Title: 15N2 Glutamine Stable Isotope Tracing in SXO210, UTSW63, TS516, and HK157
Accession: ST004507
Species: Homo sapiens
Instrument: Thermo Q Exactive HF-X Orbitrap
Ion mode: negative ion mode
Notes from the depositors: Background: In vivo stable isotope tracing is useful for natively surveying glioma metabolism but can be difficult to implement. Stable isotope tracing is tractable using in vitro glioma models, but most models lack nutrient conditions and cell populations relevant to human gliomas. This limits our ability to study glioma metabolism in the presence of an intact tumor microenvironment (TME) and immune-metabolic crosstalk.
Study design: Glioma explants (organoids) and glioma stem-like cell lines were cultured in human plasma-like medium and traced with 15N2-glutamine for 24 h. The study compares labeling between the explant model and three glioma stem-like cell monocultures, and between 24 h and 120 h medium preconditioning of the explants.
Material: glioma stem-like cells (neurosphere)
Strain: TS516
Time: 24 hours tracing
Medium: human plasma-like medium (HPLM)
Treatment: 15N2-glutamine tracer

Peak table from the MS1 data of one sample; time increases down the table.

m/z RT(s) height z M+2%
74.025 455 2.0e5 - -
118.027 455 1.4e5 - -
118.074 455 1.2e5 - -
176.044 455 1.1e5 - -
239.039 455 9.0e4 - -
118.047 455 9.0e4 - -
200.054 455 8.1e4 - -
137.035 455 7.2e4 - -
110.072 455 7.0e4 - -
155.059 455 6.2e4 - -
74.962 455 5.3e4 - -
141.048 455 5.2e4 - -
116.928 455 4.7e4 - -
181.036 455 4.6e4 - -
321.027 455 3.8e4 - -
170.043 456 9.1e4 - -
141.020 456 6.6e4 - -
334.125 456 6.4e4 - -
143.021 456 4.3e4 - -
252.038 457 4.9e5 - -
254.035 457 3.0e5 - -
157.013 457 1.0e5 - -
140.986 457 6.1e4 - -
195.042 457 5.2e4 - -
209.010 457 4.1e4 - -
284.975 458 1.7e5 - -
171.066 458 3.9e4 - -
282.978 460 1.3e5 - -
300.949 460 1.1e5 - -
168.836 460 9.6e4 - -
261.885 460 9.1e4 - -
134.047 460 8.7e4 - -
247.908 460 8.6e4 - -
205.924 460 7.8e4 - -
302.946 460 5.7e4 - -
119.059 460 4.0e4 - -
231.010 461 6.8e5 - -
319.006 461 6.5e5 - -
417.066 461 5.2e5 - -
228.013 461 4.0e5 - -
80.917 461 3.8e5 - -
226.016 461 3.2e5 - -
284.775 461 3.2e5 - -
419.063 461 3.2e5 - -
322.041 461 3.2e5 - -
270.966 461 3.1e5 - -
80.965 461 2.9e5 - -
152.883 461 2.8e5 - -
415.069 461 2.7e5 - -
181.015 461 2.7e5 - -
78.919 461 2.6e5 - -
320.044 461 2.4e5 - -
150.886 461 2.4e5 - -
268.801 461 2.2e5 - -
226.953 461 2.2e5 - -
286.772 461 2.0e5 - -
227.078 461 1.9e5 - -
282.777 461 1.7e5 - -
166.860 461 1.7e5 - -
300.748 461 1.5e5 - -
293.175 461 1.4e5 - -
226.816 461 1.4e5 - -
272.963 461 1.3e5 - -
302.746 461 1.3e5 - -
165.040 461 1.2e5 - -
421.060 461 1.2e5 - -
270.798 461 1.2e5 - -
263.882 461 1.1e5 - -
224.819 461 1.1e5 - -
298.751 461 1.1e5 - -
208.845 461 8.9e4 - -
266.803 461 8.7e4 - -
140.071 461 8.5e4 - -
210.842 461 7.8e4 - -
154.027 461 7.4e4 - -
216.970 461 7.2e4 - -
242.790 461 6.8e4 - -
316.722 461 6.5e4 - -
217.089 461 5.8e4 - -
288.769 461 5.7e4 - -
358.707 461 5.3e4 - -
203.927 461 5.1e4 - -
288.120 462 5.3e5 1 -
331.071 462 5.2e5 - -
133.988 462 5.0e5 - -
156.043 462 3.4e5 - -
289.117 462 3.0e5 - -
290.088 462 2.5e5 - -
144.869 462 2.3e5 - -
332.068 462 1.9e5 - -
129.996 462 1.5e5 - -
270.909 462 1.4e5 - -
282.033 462 1.4e5 - -
272.088 462 1.2e5 - -
330.061 462 8.0e4 - -
387.003 462 7.0e4 - -
136.891 462 6.9e4 - -
182.834 462 6.2e4 - -
170.854 462 4.6e4 - -
334.912 462 4.2e4 - -
157.050 462 3.9e4 - -
128.892 463 5.3e5 - -
140.976 463 2.2e5 - -
440.872 463 1.9e5 - -
87.972 463 1.8e5 - -
146.866 463 1.7e5 - -
96.987 463 1.7e5 - -
165.837 463 1.2e5 - -
234.921 463 9.2e4 - -
248.054 463 6.8e4 - -
464.980 463 6.0e4 - -
233.934 463 5.9e4 - -
385.111 463 4.8e4 - -
130.889 464 5.4e5 - -
79.957 464 4.4e5 - -
380.905 464 3.3e5 1 -
234.931 464 2.8e5 - -
102.019 464 2.2e5 - -
142.973 464 1.9e5 - -
74.940 464 1.9e5 - -
108.012 464 1.8e5 - -
246.057 464 1.8e5 - -
379.909 464 1.6e5 - -
224.858 464 1.4e5 - -
439.875 464 1.1e5 - -
225.083 464 1.1e5 - -
112.897 464 8.7e4 - -
278.938 464 7.8e4 - -
362.894 464 7.4e4 - -
412.072 464 6.1e4 - -
433.896 464 5.0e4 - -
336.898 465 6.9e5 1 16
232.924 465 6.2e5 - -
286.911 465 5.7e5 - -
346.891 465 4.7e5 - -
406.902 465 3.6e5 - -
311.912 465 3.4e5 - -
117.019 465 3.3e5 - -
251.945 465 2.7e5 - -
348.888 465 2.4e5 - -
396.865 465 2.0e5 - -
302.927 465 1.8e5 1 -
132.886 465 1.6e5 - -
224.860 465 1.6e5 - -
163.840 465 1.3e5 - -
299.965 465 1.2e5 - -
286.880 465 1.2e5 - -
315.904 465 1.2e5 - -
236.928 465 1.2e5 - -
434.892 465 9.6e4 - -
241.921 465 9.4e4 - -
217.023 465 8.7e4 - -
169.030 465 8.1e4 - -
154.065 465 7.8e4 - -
162.982 465 5.1e4 - -
278.928 465 4.8e4 - -
183.963 467 7.2e5 - -
257.924 467 6.1e5 - -
209.934 467 5.7e5 - -
197.958 467 5.4e5 - -
254.938 467 5.3e5 - -
174.964 467 5.3e5 - -
197.940 467 5.2e5 - -
283.029 467 4.7e5 - -
329.922 467 4.5e5 - -
276.931 467 4.5e5 - -
259.920 467 4.4e5 - -
231.018 467 4.4e5 - -
129.032 467 4.0e5 - -
306.076 467 3.4e5 - -
96.015 467 3.1e5 - -
260.917 467 2.9e5 - -
285.989 467 2.7e5 - -
199.954 467 2.7e5 - -
112.896 467 2.7e5 - -
343.994 467 2.4e5 - -
176.961 467 2.4e5 - -
419.063 467 2.2e5 - -
253.941 467 2.1e5 - -
134.894 467 2.0e5 - -
227.080 467 1.9e5 - -
225.081 467 1.9e5 - -
227.010 467 1.9e5 - -
199.937 467 1.9e5 - -
112.999 467 1.9e5 - -
261.073 467 1.9e5 - -
225.013 467 1.8e5 - -
321.966 467 1.7e5 - -
224.024 467 1.6e5 - -
215.026 467 1.6e5 - -
200.951 467 1.6e5 - -
211.931 467 1.6e5 - -
301.931 467 1.6e5 - -
315.041 467 1.6e5 - -
356.915 467 1.6e5 - -
225.014 467 1.5e5 - -
215.091 467 1.5e5 - -
230.010 467 1.5e5 - -
181.038 467 1.4e5 - -
313.857 467 1.3e5 - -
351.976 467 1.3e5 - -
196.065 467 1.2e5 - -
150.889 467 1.2e5 - -
212.928 467 1.1e5 - -
172.830 467 1.1e5 - -
275.935 467 1.1e5 - -
168.857 467 1.0e5 - -
243.029 467 1.0e5 - -
125.005 467 9.0e4 - -
154.880 467 8.9e4 - -
255.898 467 8.5e4 - -
205.026 467 7.8e4 - -
108.904 467 7.7e4 - -
245.114 467 7.7e4 - -
173.967 467 7.1e4 - -
78.959 467 7.0e4 - -
176.056 467 6.5e4 - -
229.078 467 6.5e4 - -
128.037 467 6.1e4 - -
318.720 467 5.7e4 - -
156.030 467 5.1e4 - -
403.095 468 4.3e5 - -
417.066 468 3.8e5 - -
183.032 468 3.7e5 - -
286.978 468 3.6e5 - -
318.051 468 3.0e5 - -
146.065 468 2.3e5 - -
378.097 468 2.3e5 - -
115.999 468 2.1e5 - -
214.974 468 1.9e5 - -
159.984 468 1.7e5 - -
373.812 468 1.7e5 - -
170.833 468 1.7e5 - -
239.924 468 1.6e5 - -
185.029 468 1.4e5 - -
321.049 468 1.3e5 - -
299.880 468 1.2e5 - -
173.056 468 1.1e5 - -
142.051 468 1.1e5 - -
171.031 468 1.1e5 - -
371.815 468 1.1e5 - -
309.170 468 1.0e5 - -
375.809 468 1.0e5 - -
389.786 468 1.0e5 - -
327.181 468 9.8e4 - -
143.009 468 9.6e4 - -
236.105 468 9.3e4 - -
387.789 468 9.1e4 - -
138.019 468 8.4e4 - -
103.040 468 6.7e4 - -
266.804 468 6.7e4 - -
300.891 468 6.2e4 - -
298.969 468 5.6e4 - -
144.030 468 5.2e4 - -
384.830 468 5.1e4 - -
185.082 468 3.5e4 - -
132.954 469 3.5e5 - -
323.037 469 3.1e5 1 -
173.081 469 2.8e5 - -
541.050 469 1.3e5 - -
315.854 469 9.9e4 - -
267.027 469 3.7e4 - -
124.009 470 3.2e5 - -
367.105 470 1.5e5 - -
284.975 470 1.3e5 - -
321.841 470 9.8e4 - -
282.978 470 8.6e4 - -
99.009 470 8.1e4 - -
342.933 470 7.6e4 - -
300.949 470 6.0e4 - -
120.035 470 4.9e4 - -
260.979 470 4.4e4 - -
540.053 471 7.9e5 - -
195.051 471 6.1e5 - -
128.048 471 5.1e5 - -
127.051 471 3.2e5 - -
155.004 471 1.3e5 - -
103.066 471 9.0e4 - -
127.029 471 7.3e4 - -
137.024 471 5.1e4 - -
720.060 471 4.8e4 - -
261.976 471 4.5e4 - -
129.032 472 5.7e5 - -
252.038 472 2.3e5 - -
254.035 472 1.8e5 - -
156.001 472 1.7e5 - -
341.108 472 1.1e5 - -
662.102 472 1.0e5 - -
218.994 472 9.3e4 - -
262.973 472 9.0e4 - -
222.985 472 6.6e4 - -
157.013 472 5.9e4 - -
264.970 472 5.7e4 - -
155.037 472 5.6e4 - -
278.947 472 5.4e4 - -
263.973 472 4.5e4 - -
185.118 472 4.5e4 - -
204.017 473 5.0e5 - -
203.020 473 3.4e5 - -
220.988 473 2.2e5 - -
206.014 473 1.7e5 - -
229.059 473 1.3e5 - -
219.991 473 1.1e5 - -
145.029 473 8.7e4 - -
280.944 473 5.6e4 - -
112.051 473 5.0e4 - -
184.015 473 4.9e4 - -
117.055 473 4.6e4 - -
141.048 473 4.5e4 - -
169.037 475 2.9e5 - -
316.104 475 2.1e5 - -
317.101 475 2.0e5 - -
315.107 475 1.9e5 - -
232.033 475 1.7e5 - -
168.041 475 1.5e5 - -
167.043 475 8.6e4 - -
327.119 475 8.5e4 - -
316.879 475 7.9e4 - -
321.021 475 7.6e4 - -
231.036 475 6.5e4 - -
230.039 475 6.1e4 - -
165.040 475 5.8e4 - -
226.996 475 5.3e4 - -
242.970 475 4.1e4 - -
156.990 476 7.7e5 1 10
76.970 476 2.5e5 - -
288.909 476 8.1e4 - -
228.062 476 5.3e4 - -
251.041 476 3.7e4 - -
134.925 476 3.6e4 - -
562.035 476 3.5e4 - -
119.947 477 2.9e5 - -
146.966 477 1.3e5 - -
121.944 477 7.7e4 - -
74.962 477 7.7e4 - -
141.020 477 7.5e4 - -
191.000 477 7.3e4 - -
116.928 477 7.3e4 - -
301.091 477 5.5e4 - -
138.987 477 3.9e4 - -
116.071 477 3.6e4 - -
74.025 478 4.7e5 - -
328.925 478 7.9e4 - -
137.018 478 6.0e4 - -
204.978 478 5.9e4 - -
256.991 478 4.0e4 - -
189.004 479 4.9e5 - -
132.043 479 4.0e5 - -
114.019 479 2.2e5 - -
118.969 479 1.2e5 - -
216.023 479 8.7e4 - -
95.025 479 6.4e4 - -
96.009 479 4.8e4 - -
302.947 479 4.3e4 - -
302.890 479 4.1e4 - -
114.032 479 4.1e4 - -
196.900 479 3.9e4 - -
176.983 479 3.7e4 - -
197.958 479 3.5e4 - -
154.947 480 5.3e5 - -
116.972 480 3.7e5 - -
113.035 480 3.5e5 - -
232.979 480 2.0e5 - -
153.028 480 1.4e5 - -
213.049 480 1.3e5 - -
136.991 480 1.1e5 - -
262.955 480 1.0e5 - -
246.981 480 8.8e4 - -
311.109 480 8.6e4 - -
190.002 480 8.1e4 - -
238.910 480 7.3e4 - -
285.081 480 6.9e4 - -
204.970 480 5.9e4 - -
254.961 480 5.7e4 - -
155.947 480 5.4e4 - -
292.891 480 4.8e4 - -
236.918 480 4.6e4 - -
313.931 480 4.2e4 - -
223.020 480 4.1e4 - -
278.929 480 3.9e4 - -
280.957 480 3.6e4 - -
232.924 482 3.8e5 - -
173.957 482 2.3e5 1 -
243.029 482 2.3e5 - -
270.101 482 1.8e5 - -
174.954 482 1.6e5 - -
181.009 482 1.4e5 - -
242.051 482 1.2e5 - -
220.944 482 1.1e5 - -
116.928 482 8.2e4 - -
340.924 482 7.8e4 - -
204.913 482 6.2e4 - -
96.977 482 5.6e4 - -
287.911 482 4.7e4 - -
297.153 482 4.2e4 - -
73.030 482 3.7e4 - -
104.035 483 2.0e5 - -
220.887 483 6.1e4 - -
233.924 483 6.0e4 - -
305.011 483 5.0e4 - -
